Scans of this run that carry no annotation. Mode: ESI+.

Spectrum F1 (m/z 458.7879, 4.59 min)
- Large: 110.073 / 229.156 / 347.185 / 365.196
- Small: 70.068 / 86.099 / 111.077 / 138.068 / 155.118 / 178.135 / 183.115 / 183.149 / 200.141 / 211.145 / 223.157 / 224.159 / 230.159 / 233.141 / 234.127 / 251.152 / 252.153 / 261.136 / 279.149 / 302.163 / 306.157 / 321.207 / 325.188 / 330.157 / 337.200 / 346.228 / 348.178 / 366.200 / 374.222 / 376.199 / 392.231 / 450.287

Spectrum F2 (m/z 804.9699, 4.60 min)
- Large: 159.093 / 298.121 / 315.148 / 355.704 / 412.246 / 412.747 / 532.819 / 625.858 / 689.886 / 690.391 / 710.400 / 739.423 / 739.924
- Small: 86.099 / 130.067 / 132.104 / 204.115 / 231.171 / 242.153 / 316.152 / 327.218 / 341.220 / 356.202 / 359.232 / 414.218 / 443.208 / 468.790 / 469.292 / 533.317 / 545.311 / 626.362 / 690.889 / 711.401 / 740.429 / 795.490 / 804.972

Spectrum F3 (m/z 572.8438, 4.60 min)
- Large: 229.156
- Small: 70.067 / 86.099 / 110.073 / 138.068 / 164.121 / 183.149 / 200.140 / 201.124 / 211.147 / 223.158 / 229.120 / 230.161 / 244.092 / 251.152 / 279.147 / 297.154 / 321.157 / 343.163 / 344.165 / 353.701 / 364.237 / 365.196 / 366.198 / 376.201 / 402.225 / 428.255 / 456.249 / 457.249 / 466.242 / 478.278 / 494.238 / 495.246 / 548.287 / 565.310 / 566.322

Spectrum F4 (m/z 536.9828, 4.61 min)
- Large: 84.046 / 86.098 / 101.073 / 130.067 / 159.093 / 242.155
- Small: 132.083 / 132.104 / 143.118 / 160.096 / 169.100 / 170.062 / 187.089 / 204.113 / 214.159 / 231.170 / 256.156 / 269.143 / 270.125 / 287.153 / 297.137 / 298.119 / 300.185 / 310.191 / 313.201 / 315.148 / 327.218 / 341.706 / 355.701 / 356.206 / 386.257 / 397.216 / 412.243 / 414.248 / 415.254 / 468.786

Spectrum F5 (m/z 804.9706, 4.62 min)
- Large: 159.094 / 242.153 / 298.121 / 315.148 / 412.247 / 468.790 / 689.883 / 710.399 / 739.424
- Small: 101.073 / 130.067 / 132.104 / 204.116 / 231.173 / 287.150 / 327.218 / 341.221 / 355.706 / 359.233 / 412.746 / 414.219 / 426.182 / 443.205 / 469.286 / 532.821 / 533.321 / 582.339 / 625.864 / 626.363 / 634.375 / 690.391 / 690.890 / 711.400 / 739.924 / 740.426 / 795.492

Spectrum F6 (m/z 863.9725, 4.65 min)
- Large: 244.131
- Small: 70.068 / 130.051 / 136.077 / 147.078 / 173.130 / 201.125 / 212.105 / 217.135 / 227.105 / 245.133 / 246.135 / 281.127 / 299.138 / 300.194 / 301.197 / 337.227 / 365.222 / 366.221 / 394.213 / 412.222 / 463.259 / 576.319 / 609.344 / 610.345 / 655.346 / 656.349 / 663.352 / 707.382 / 776.437

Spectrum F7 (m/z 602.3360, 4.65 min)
- Large: 120.082 / 245.188 / 293.165 / 371.193 / 403.179 / 406.711 / 585.322
- Small: 84.047 / 86.098 / 101.073 / 121.085 / 132.104 / 172.110 / 183.150 / 188.096 / 191.120 / 200.104 / 202.094 / 219.115 / 233.166 / 251.121 / 255.111 / 261.163 / 272.138 / 307.163 / 307.665 / 315.676 / 339.206 / 371.694 / 372.195 / 375.184 / 386.153 / 404.182 / 407.212 / 500.236 / 586.324

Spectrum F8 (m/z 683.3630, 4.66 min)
- Large: 120.082 / 245.186
- Small: 70.068 / 86.098 / 101.072 / 130.049 / 147.079 / 183.152 / 211.145 / 217.120 / 229.156 / 233.166 / 234.126 / 314.173 / 331.658 / 339.206 / 347.178 / 359.172 / 365.197 / 410.199 / 425.204 / 425.702 / 434.208 / 441.311 / 442.249 / 443.220 / 443.714 / 452.221 / 460.719 / 469.730 / 478.285 / 478.732 / 529.214 / 547.228 / 565.230 / 622.028

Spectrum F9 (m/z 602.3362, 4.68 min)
- Large: 120.083 / 147.078 / 293.166 / 371.193 / 403.179 / 406.711 / 585.322
- Small: 84.046 / 86.099 / 101.073 / 121.086 / 130.051 / 183.152 / 188.095 / 202.095 / 211.146 / 233.167 / 234.127 / 245.188 / 251.122 / 255.111 / 260.162 / 261.162 / 272.137 / 307.161 / 349.190 / 359.175 / 371.692 / 377.186 / 404.184 / 407.212 / 442.249 / 472.259 / 490.271 / 500.232 / 586.325

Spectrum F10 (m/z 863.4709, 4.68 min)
- Large: 244.131
- Small: 70.069 / 130.050 / 136.077 / 147.078 / 173.131 / 183.151 / 200.141 / 201.127 / 212.103 / 217.133 / 227.103 / 234.112 / 245.134 / 251.151 / 281.128 / 299.140 / 300.195 / 301.197 / 314.173 / 337.228 / 341.183 / 364.242 / 365.223 / 366.223 / 394.211 / 412.227 / 435.262 / 463.255 / 609.344 / 610.348 / 655.347 / 656.347 / 707.382 / 776.431 / 861.467

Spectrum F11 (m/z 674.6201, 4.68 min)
- Large: 110.073 / 183.151 / 211.147 / 217.120 / 314.174 / 365.197 / 478.281
- Small: 70.068 / 86.099 / 101.073 / 159.093 / 200.143 / 207.125 / 218.124 / 223.158 / 235.122 / 251.153 / 266.126 / 274.125 / 296.163 / 315.175 / 324.232 / 339.205 / 347.186 / 348.180 / 363.182 / 366.197 / 393.240 / 393.745 / 450.287 / 461.284 / 479.284 / 489.289 / 516.731 / 575.331 / 670.280

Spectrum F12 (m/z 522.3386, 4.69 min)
- Large: 130.051 / 147.078 / 183.150 / 211.146 / 251.153 / 364.237 / 376.202
- Small: 84.047 / 86.099 / 110.073 / 148.081 / 166.063 / 178.135 / 212.149 / 223.157 / 224.161 / 233.140 / 234.126 / 243.136 / 252.155 / 260.163 / 261.139 / 279.148 / 308.201 / 324.230 / 336.220 / 346.226 / 365.239 / 377.205 / 421.286 / 422.289 / 432.300 / 433.295 / 461.291 / 470.302 / 506.371

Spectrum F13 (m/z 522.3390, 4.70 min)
- Large: 130.051 / 147.078 / 183.151 / 211.147 / 251.152 / 364.238 / 376.201
- Small: 70.068 / 84.047 / 86.099 / 110.073 / 131.056 / 148.081 / 166.064 / 178.136 / 212.149 / 223.157 / 224.161 / 234.127 / 235.129 / 252.155 / 260.164 / 261.137 / 279.147 / 308.200 / 324.232 / 336.218 / 346.231 / 365.242 / 377.205 / 393.290 / 421.283 / 422.285 / 432.302 / 461.291 / 506.373

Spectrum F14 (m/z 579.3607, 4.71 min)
- Large: 130.051 / 147.078 / 260.163 / 365.197 / 478.281
- Small: 70.068 / 84.047 / 86.098 / 110.073 / 138.066 / 148.081 / 183.151 / 211.146 / 223.158 / 233.141 / 251.152 / 261.166 / 279.150 / 288.170 / 308.198 / 324.231 / 330.159 / 347.186 / 348.175 / 366.199 / 392.232 / 393.241 / 393.741 / 421.286 / 450.286 / 461.286 / 470.302 / 479.284 / 489.286 / 575.334 / 576.335

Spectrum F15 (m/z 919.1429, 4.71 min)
- Large: 201.126 / 219.137 / 323.176 / 392.196 / 393.200 / 395.232 / 410.207 / 491.267 / 516.731 / 621.800 / 622.301 / 769.376 / 803.069 / 819.414 / 840.483 / 884.429 / 884.934 / 885.441
- Small: 104.055 / 120.083 / 173.132 / 212.142 / 226.121 / 278.152 / 296.164 / 332.221 / 509.272 / 526.270 / 565.258 / 622.361 / 622.803 / 670.283 / 769.711 / 802.738 / 818.914 / 819.913

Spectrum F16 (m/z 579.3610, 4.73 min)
- Large: 110.073 / 130.051 / 147.078 / 260.163 / 365.197 / 478.281
- Small: 70.068 / 84.046 / 86.099 / 138.066 / 148.080 / 183.152 / 200.142 / 211.146 / 223.158 / 233.141 / 243.135 / 251.153 / 261.166 / 279.148 / 288.171 / 324.232 / 330.157 / 347.187 / 348.178 / 366.200 / 392.238 / 393.239 / 393.741 / 421.285 / 450.285 / 461.289 / 470.300 / 479.285 / 489.287 / 575.334

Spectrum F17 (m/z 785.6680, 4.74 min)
- Large: 217.085 / 217.120 / 314.174
- Small: 70.069 / 86.099 / 101.073 / 110.074 / 155.095 / 171.079 / 173.132 / 182.083 / 183.150 / 189.088 / 211.146 / 218.093 / 223.156 / 235.123 / 242.153 / 251.154 / 296.165 / 315.178 / 316.158 / 324.237 / 325.235 / 326.176 / 340.163 / 363.181 / 365.199 / 405.694 / 461.739 / 559.232 / 566.804 / 615.341 / 672.328 / 706.397 / 742.868

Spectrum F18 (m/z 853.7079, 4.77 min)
- Large: 244.131 / 341.187 / 365.196 / 478.279
- Small: 110.072 / 120.083 / 169.135 / 197.130 / 200.141 / 211.147 / 213.091 / 217.136 / 226.159 / 227.106 / 230.118 / 240.098 / 245.134 / 278.151 / 296.166 / 314.173 / 339.205 / 342.188 / 347.183 / 366.195 / 367.237 / 377.222 / 395.237 / 441.314 / 479.290 / 488.256 / 542.274 / 567.320 / 583.331 / 730.956 / 777.387 / 850.506

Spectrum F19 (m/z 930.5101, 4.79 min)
- Large: 120.082 / 143.120 / 171.115 / 233.131 / 245.189 / 261.128 / 268.168 / 519.273 / 613.811 / 614.313 / 649.327 / 649.832 / 650.331 / 722.864 / 723.361 / 734.385 / 734.880 / 735.383 / 807.914 / 808.420 / 844.955 / 845.454 / 845.959 / 864.964 / 930.509
- Small: 233.167 / 261.161 / 339.207 / 410.246 / 493.237 / 614.815 / 699.366 / 708.869 / 779.407 / 846.457 / 864.466

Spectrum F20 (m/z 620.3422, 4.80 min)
- Large: 393.975 / 477.995 / 540.012 / 558.023
- Small: 70.067 / 86.099 / 120.083 / 143.121 / 204.976 / 233.132 / 245.189 / 245.937 / 261.125 / 269.941 / 274.935 / 287.953 / 289.947 / 290.929 / 291.942 / 311.953 / 331.959 / 333.956 / 345.183 / 351.963 / 353.958 / 373.969 / 413.984 / 415.979 / 416.978 / 455.993 / 457.991 / 475.997 / 478.989 / 541.014 / 559.029 / 613.810

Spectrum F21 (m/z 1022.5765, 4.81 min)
- Large: 370.145 / 400.156 / 441.314 / 499.189 / 511.190 / 529.200 / 980.052 / 980.555 / 995.058 / 995.560 / 996.061 / 996.564 / 1013.572 / 1022.575
- Small: 211.146 / 231.174 / 276.103 / 280.123 / 289.122 / 342.149 / 372.160 / 382.146 / 418.167 / 500.192 / 530.203 / 547.211 / 725.324 / 730.963 / 731.465 / 879.977 / 880.477 / 937.021 / 981.056 / 986.554 / 1013.069 / 1014.072

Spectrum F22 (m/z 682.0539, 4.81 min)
- Large: 86.099 / 169.136 / 183.152 / 231.174 / 259.113 / 276.103 / 280.122 / 289.122 / 307.132 / 342.151 / 370.145 / 372.160 / 382.145 / 400.156 / 418.167 / 499.190 / 511.191 / 529.199 / 547.209
- Small: 70.067 / 118.088 / 136.078 / 181.101 / 197.132 / 211.148 / 244.100 / 292.134 / 294.111 / 343.152 / 371.148 / 390.172 / 401.159 / 500.194 / 510.810 / 530.203

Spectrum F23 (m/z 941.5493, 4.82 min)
- Large: 136.078 / 292.133 / 421.178 / 941.549
- Small: 169.136 / 181.100 / 183.152 / 197.132 / 211.147 / 231.174 / 258.112 / 264.138 / 275.106 / 293.136 / 310.217 / 324.233 / 422.181 / 441.314 / 615.880 / 616.381 / 617.302 / 672.423 / 730.387 / 730.962 / 731.390 / 731.464 / 731.966 / 769.420 / 787.410 / 795.485 / 825.964 / 826.466 / 826.967 / 882.508 / 883.009 / 883.510

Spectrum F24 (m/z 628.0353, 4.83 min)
- Large: 86.099 / 136.078 / 181.100 / 231.174 / 292.133 / 421.176
- Small: 70.069 / 118.089 / 137.081 / 155.084 / 169.136 / 182.103 / 183.152 / 197.131 / 211.147 / 232.177 / 258.080 / 258.112 / 264.138 / 275.107 / 293.136 / 310.217 / 326.177 / 367.239 / 404.151 / 410.257 / 422.182 / 510.810 / 511.311 / 518.232 / 559.336 / 598.832 / 617.303 / 626.388

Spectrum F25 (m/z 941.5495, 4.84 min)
- Large: 136.078 / 181.100 / 292.133 / 421.178 / 441.314 / 941.550
- Small: 169.136 / 183.153 / 197.132 / 211.147 / 231.174 / 258.113 / 264.138 / 275.107 / 293.136 / 310.217 / 324.233 / 326.176 / 422.181 / 518.232 / 559.338 / 615.879 / 616.381 / 617.301 / 730.387 / 730.963 / 731.390 / 731.463 / 731.964 / 787.408 / 825.965 / 826.468 / 826.968 / 882.508 / 883.010 / 883.510

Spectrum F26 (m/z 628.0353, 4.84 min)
- Large: 86.099 / 136.078 / 169.136 / 181.100 / 231.174 / 292.133 / 421.178
- Small: 70.068 / 118.089 / 137.081 / 182.102 / 183.152 / 197.132 / 211.148 / 230.117 / 232.177 / 258.081 / 258.112 / 264.138 / 275.107 / 280.169 / 293.136 / 310.217 / 326.177 / 404.152 / 410.256 / 422.182 / 467.278 / 496.813 / 510.809 / 511.309 / 518.232 / 598.833 / 599.336 / 617.302

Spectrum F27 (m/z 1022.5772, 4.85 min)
- Large: 197.131 / 231.173 / 263.141 / 360.197 / 370.147 / 400.157 / 441.315 / 499.187 / 511.192 / 529.203 / 530.202 / 980.053 / 980.561 / 995.060 / 995.558 / 996.058 / 1022.576
- Small: 169.137 / 211.147 / 280.121 / 324.233 / 341.186 / 372.159 / 382.147 / 418.167 / 442.316 / 500.191 / 547.212 / 653.373 / 725.325 / 731.464 / 879.978 / 981.055 / 986.546 / 1013.071 / 1014.067

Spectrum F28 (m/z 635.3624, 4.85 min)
- Large: 136.078 / 181.100 / 292.133
- Small: 70.068 / 86.099 / 119.052 / 137.081 / 147.046 / 169.137 / 181.064 / 182.103 / 183.153 / 197.132 / 202.094 / 211.147 / 230.118 / 231.175 / 241.085 / 258.081 / 258.112 / 264.135 / 275.107 / 293.140 / 421.177 / 587.850 / 613.363

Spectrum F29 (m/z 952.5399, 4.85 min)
- Large: 952.541
- Small: 120.083 / 129.105 / 136.079 / 147.076 / 169.134 / 173.130 / 197.130 / 200.145 / 201.128 / 211.146 / 217.138 / 228.139 / 230.117 / 234.114 / 245.126 / 263.142 / 296.201 / 300.195 / 340.167 / 341.187 / 342.186 / 365.198 / 392.198 / 395.234 / 395.270 / 453.250 / 455.273 / 583.334 / 621.349 / 638.354 / 741.958 / 742.466 / 834.485 / 903.005 / 933.566

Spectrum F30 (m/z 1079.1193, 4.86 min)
- Large: 211.147 / 230.141 / 327.176 / 355.169 / 357.186 / 367.170 / 385.181 / 441.314 / 483.230 / 513.243 / 612.275 / 624.273 / 642.285 / 643.288 / 1036.594 / 1037.099 / 1051.601 / 1052.099 / 1052.605 / 1053.106 / 1070.115 / 1079.120
- Small: 183.153 / 231.174 / 248.154 / 258.111 / 442.316 / 495.234 / 613.280 / 730.965 / 838.411 / 936.516 / 937.018 / 1037.598 / 1043.096 / 1069.612

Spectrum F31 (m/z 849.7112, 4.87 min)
- Large: 244.133 / 341.187 / 365.198
- Small: 110.073 / 120.083 / 126.058 / 147.079 / 183.153 / 195.116 / 200.141 / 211.147 / 217.138 / 223.158 / 227.106 / 245.134 / 251.153 / 278.155 / 296.164 / 324.160 / 342.189 / 347.187 / 348.179 / 351.205 / 363.181 / 366.198 / 367.239 / 377.224 / 395.236 / 450.288 / 478.285 / 479.287 / 488.258 / 526.274 / 673.349 / 688.420 / 794.771

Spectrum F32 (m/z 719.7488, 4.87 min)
- Large: 86.099 / 183.152 / 230.142 / 231.173 / 327.175 / 355.168 / 357.185 / 367.170 / 375.194 / 385.182 / 483.230 / 513.242 / 612.276 / 642.285 / 711.405
- Small: 169.136 / 194.121 / 196.135 / 197.133 / 211.149 / 232.177 / 248.154 / 258.112 / 328.178 / 339.176 / 358.188 / 386.184 / 403.192 / 495.233 / 613.279 / 624.277 / 643.290 / 654.379 / 683.403 / 694.383 / 712.408

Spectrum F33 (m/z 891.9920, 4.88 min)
- Large: 197.131 / 227.106 / 230.116 / 244.132 / 296.201 / 326.174 / 331.165 / 341.187 / 342.187 / 395.270 / 455.272 / 475.228 / 476.231 / 583.331 / 584.331 / 626.358 / 707.420 / 725.430 / 726.430
- Small: 120.082 / 147.079 / 199.111 / 228.109 / 245.132 / 249.130 / 298.180 / 314.177 / 397.251 / 430.234 / 496.321 / 527.288 / 555.337 / 608.353 / 624.378 / 708.411 / 809.426

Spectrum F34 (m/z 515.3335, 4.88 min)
- Large: 110.074 / 183.152 / 251.155 / 347.188 / 365.198 / 478.285
- Small: 70.068 / 86.099 / 132.106 / 166.059 / 200.145 / 211.146 / 212.147 / 223.157 / 224.162 / 245.190 / 261.136 / 279.149 / 288.173 / 320.170 / 336.708 / 342.241 / 348.191 / 366.203 / 367.205 / 374.222 / 393.244 / 450.288 / 461.252 / 461.295 / 462.254 / 479.288 / 489.290

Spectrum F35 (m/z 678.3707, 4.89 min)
- Large: 199.111 / 227.106 / 326.176 / 491.256 / 621.360 / 622.362
- Small: 70.068 / 72.084 / 120.083 / 166.089 / 200.114 / 201.127 / 217.138 / 228.109 / 245.132 / 259.159 / 265.158 / 287.155 / 298.180 / 311.183 / 341.187 / 359.710 / 423.258 / 433.245 / 434.225 / 451.252 / 471.231 / 492.261 / 522.327 / 533.294 / 550.321 / 551.325 / 593.365 / 594.368 / 604.331 / 623.366

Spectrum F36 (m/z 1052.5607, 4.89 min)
- Large: 227.106 / 326.176 / 491.257 / 492.260 / 735.382 / 736.385 / 1052.560
- Small: 120.084 / 169.100 / 199.111 / 217.137 / 219.152 / 245.131 / 247.148 / 265.158 / 316.171 / 318.186 / 327.178 / 415.240 / 471.231 / 472.234 / 473.245 / 493.263 / 534.315 / 562.310 / 563.315 / 570.299 / 571.305 / 638.328 / 641.338 / 737.387 / 788.408 / 806.420 / 807.422 / 887.478 / 888.482

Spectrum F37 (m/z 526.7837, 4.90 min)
- Large: 120.083 / 166.090 / 217.137 / 219.153 / 227.106 / 245.132
- Small: 70.068 / 72.083 / 103.057 / 121.086 / 141.105 / 169.099 / 199.111 / 200.116 / 218.140 / 220.155 / 228.109 / 246.136 / 247.148 / 248.150 / 265.158 / 296.165 / 298.156 / 298.180 / 300.175 / 316.169 / 318.186 / 326.176 / 374.177 / 413.225 / 415.240 / 443.237 / 471.232 / 472.232 / 473.245 / 491.260

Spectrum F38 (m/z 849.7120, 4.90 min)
- Large: 244.133 / 341.187 / 365.199
- Small: 70.068 / 104.056 / 110.074 / 120.083 / 147.079 / 183.153 / 195.118 / 200.144 / 211.147 / 223.159 / 227.107 / 245.133 / 251.153 / 278.154 / 296.163 / 342.189 / 343.193 / 347.188 / 351.206 / 363.184 / 366.201 / 367.242 / 392.237 / 395.237 / 450.287 / 478.283 / 479.287 / 488.260 / 526.275 / 673.349 / 688.424 / 724.729 / 794.773

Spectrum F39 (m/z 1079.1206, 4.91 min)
- Large: 314.174 / 341.186 / 367.172 / 642.285 / 1052.111 / 1075.547 / 1076.546
- Small: 201.124 / 217.129 / 230.143 / 244.129 / 245.134 / 258.115 / 296.202 / 327.175 / 339.175 / 342.187 / 355.169 / 357.186 / 360.203 / 385.182 / 403.194 / 441.316 / 453.261 / 455.274 / 513.245 / 514.252 / 583.327 / 612.283 / 638.362 / 643.292 / 731.468 / 1033.621 / 1051.606 / 1052.605 / 1074.543

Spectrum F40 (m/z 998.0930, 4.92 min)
- Large: 249.164 / 258.112 / 277.159 / 405.220 / 441.314 / 534.264 / 998.093
- Small: 101.073 / 136.078 / 169.136 / 183.152 / 197.132 / 211.148 / 230.117 / 231.174 / 292.134 / 310.216 / 314.176 / 324.233 / 406.222 / 421.178 / 442.317 / 506.269 / 535.266 / 615.881 / 730.389 / 730.964 / 731.464 / 843.474 / 844.475 / 882.506 / 883.010 / 883.510 / 900.497 / 939.051 / 939.552

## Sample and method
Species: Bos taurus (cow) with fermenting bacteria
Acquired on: maXis
Preparation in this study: Ethanol-water extraction (FoodOmics protocol); C18 reverse-phase UHPLC, Bruker maXis Impact HD, ESI positive, MS and MS/MS; sulfadimethoxine internal standard.
Extract: ethanol-water (19:1)
Brand: Sun Valley Dairy
Material: yogurt
Method: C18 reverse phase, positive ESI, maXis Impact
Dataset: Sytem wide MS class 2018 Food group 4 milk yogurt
